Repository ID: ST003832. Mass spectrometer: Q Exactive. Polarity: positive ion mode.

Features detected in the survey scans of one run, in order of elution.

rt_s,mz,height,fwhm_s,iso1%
230,123.040,5.1e4,9,-
231,72.044,2.8e5,28,-
231,220.082,1.3e5,74,-
231,253.111,8.7e4,24,-
231,224.128,6.2e4,54,-
231,229.199,6.1e4,12,-
231,231.124,6.1e4,27,-
231,340.123,5.2e4,28,-
233,180.078,4.5e5,27,-
233,403.044,1.0e5,39,-
233,200.092,8.8e4,34,-
233,213.087,7.6e4,31,-
233,114.055,6.5e4,7,-
233,495.102,6.0e4,36,-
233,280.102,5.2e4,9,-
234,180.150,2.0e5,36,-
234,136.103,1.2e5,27,-
234,462.074,9.7e4,60,-
234,544.169,9.2e4,22,-
234,465.152,8.2e4,21,-
234,664.210,7.8e4,28,-
234,310.113,7.8e4,24,-
234,140.057,7.1e4,13,-
234,473.264,6.7e4,18,-
234,314.091,6.6e4,12,-
234,631.187,6.3e4,21,-
234,183.094,6.0e4,37,-
234,246.170,4.1e4,7,-
236,650.194,1.7e5,27,32
236,206.083,1.6e5,31,-
236,481.195,1.5e5,19,-
236,180.067,1.1e5,19,-
236,256.263,1.0e5,280,-
236,523.206,7.7e4,21,-
236,112.039,7.3e4,18,-
236,203.103,6.8e4,22,-
236,101.071,5.4e4,13,-
237,386.074,1.8e5,37,-
237,215.103,1.3e5,54,-
237,119.035,1.0e5,13,-
